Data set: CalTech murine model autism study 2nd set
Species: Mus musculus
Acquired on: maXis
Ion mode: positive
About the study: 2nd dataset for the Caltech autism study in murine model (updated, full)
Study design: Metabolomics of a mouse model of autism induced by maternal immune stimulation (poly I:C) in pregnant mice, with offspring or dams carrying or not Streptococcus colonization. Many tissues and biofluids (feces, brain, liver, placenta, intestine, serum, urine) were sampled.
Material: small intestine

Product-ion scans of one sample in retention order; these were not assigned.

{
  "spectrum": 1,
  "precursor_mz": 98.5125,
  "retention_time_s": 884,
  "mz": [86.0078,87.0051,88.0061,96.0094,97.0097],
  "intensity": [88,421,82,999,315]
}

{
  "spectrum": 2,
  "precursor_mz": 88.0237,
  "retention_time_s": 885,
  "mz": [77.9872,79.0188,86.0071],
  "intensity": [319,347,999]
}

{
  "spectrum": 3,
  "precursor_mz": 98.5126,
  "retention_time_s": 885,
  "mz": [86.0085,87.0046,96.0097,97.0092],
  "intensity": [75,849,999,203]
}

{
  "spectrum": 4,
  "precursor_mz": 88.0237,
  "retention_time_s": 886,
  "mz": [74.9356,77.9985,86.0067],
  "intensity": [46,162,999]
}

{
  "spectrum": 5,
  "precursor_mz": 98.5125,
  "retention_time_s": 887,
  "mz": [77.9989,86.0066,87.0044,90.9469,95.0119,96.0101,97.0102],
  "intensity": [79,92,899,118,81,999,135]
}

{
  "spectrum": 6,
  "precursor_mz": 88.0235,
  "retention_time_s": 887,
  "mz": [77.0021,77.9993,86.0071],
  "intensity": [62,461,999]
}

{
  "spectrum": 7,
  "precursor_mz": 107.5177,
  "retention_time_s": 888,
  "mz": [77.0066,86.0073,87.0045,88.9530,90.9042,93.0223,95.0119,96.0114,97.0099,98.0150,105.0308],
  "intensity": [260,779,546,160,146,380,926,999,160,273,240]
}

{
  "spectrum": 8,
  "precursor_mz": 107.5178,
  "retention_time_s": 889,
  "mz": [86.0062,87.0018,93.0225,95.0116,96.0077,98.0148,99.0112,101.0726],
  "intensity": [999,294,132,416,245,485,260,225]
}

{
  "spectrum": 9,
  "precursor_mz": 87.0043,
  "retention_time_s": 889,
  "mz": [77.0018,77.4773,87.0051],
  "intensity": [241,416,999]
}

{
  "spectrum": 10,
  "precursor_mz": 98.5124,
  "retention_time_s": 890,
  "mz": [77.9991,86.0079,87.0045,90.9482,95.0132,96.0098,97.0110],
  "intensity": [63,57,963,126,66,999,54]
}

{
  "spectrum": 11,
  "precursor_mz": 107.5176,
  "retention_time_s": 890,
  "mz": [86.0059,87.0054,88.0022,88.9337,93.0214,95.0126,96.0154,97.9503,102.0273],
  "intensity": [999,312,73,69,112,413,185,66,201]
}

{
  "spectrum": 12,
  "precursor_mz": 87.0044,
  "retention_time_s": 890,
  "mz": [85.0056,87.0059],
  "intensity": [80,999]
}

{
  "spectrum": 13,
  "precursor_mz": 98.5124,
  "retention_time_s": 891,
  "mz": [86.0065,87.0045,90.9472,96.0095],
  "intensity": [63,858,58,999]
}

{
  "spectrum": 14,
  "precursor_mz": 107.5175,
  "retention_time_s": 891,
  "mz": [74.9456,86.0073,87.0044,88.9511,90.9470,92.0195,93.0206,95.0106,96.0102,98.0118,98.8516,98.9539,104.0365,105.0333],
  "intensity": [105,999,727,139,322,205,483,511,333,155,105,67,111,172]
}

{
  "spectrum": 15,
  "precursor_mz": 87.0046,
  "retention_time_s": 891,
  "mz": [76.9957,87.0038],
  "intensity": [200,999]
}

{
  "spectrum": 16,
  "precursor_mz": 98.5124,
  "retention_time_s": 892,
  "mz": [77.9996,87.0043,90.9487,96.0097],
  "intensity": [44,999,49,959]
}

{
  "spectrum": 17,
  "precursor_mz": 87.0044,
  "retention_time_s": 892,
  "mz": [77.0022,77.9983,87.0036],
  "intensity": [155,125,999]
}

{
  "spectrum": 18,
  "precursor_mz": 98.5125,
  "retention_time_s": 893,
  "mz": [86.0065,87.0042,90.9481,95.0119,96.0102,97.0097],
  "intensity": [78,999,83,77,968,113]
}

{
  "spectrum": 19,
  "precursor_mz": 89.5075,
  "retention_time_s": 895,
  "mz": [78.0006,86.0080,87.0046],
  "intensity": [63,66,999]
}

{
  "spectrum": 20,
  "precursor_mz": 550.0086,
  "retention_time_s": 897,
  "mz": [115.9605,130.0369,133.9695,185.9492,217.9957,246.9188,247.9300,284.9011,310.8497,321.9303,357.8187,454.9296,462.1735,470.9851,476.3094,507.8655,511.8259,525.9702,526.5154,526.9962,527.4914,527.9894,528.4952,537.4939,538.0076,538.4982,539.0084,539.5009],
  "intensity": [137,44,186,67,51,48,48,46,47,48,54,47,46,87,56,47,67,46,63,999,184,66,54,51,58,194,67,113]
}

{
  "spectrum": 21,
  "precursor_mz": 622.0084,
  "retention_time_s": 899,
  "mz": [89.9980,269.9406,291.9684,332.9363,351.9568,415.9690,416.9573,429.7215,455.9955,457.9852,475.9933,476.9464,477.9883,478.8114,495.0109,506.2200,540.0043,541.0112,542.0121,554.1644,555.7139,557.9755,558.0138,579.7166,590.0389,591.7125,597.6605,619.4566],
  "intensity": [104,93,217,160,104,129,109,98,243,192,300,88,192,88,98,119,999,104,192,93,119,197,238,160,134,93,93,93]
}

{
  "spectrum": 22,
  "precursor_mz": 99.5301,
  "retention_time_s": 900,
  "mz": [78.0006,87.0051,88.0076,90.9488,92.0011,96.0088,97.0072,98.0099],
  "intensity": [43,999,49,183,48,712,74,46]
}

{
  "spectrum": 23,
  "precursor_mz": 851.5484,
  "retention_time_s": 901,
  "mz": [87.0350,296.9063,550.7177,773.7136,777.2267,807.9967,808.9960,810.0002,849.3626,850.0467],
  "intensity": [46,48,43,46,45,999,188,55,57,417]
}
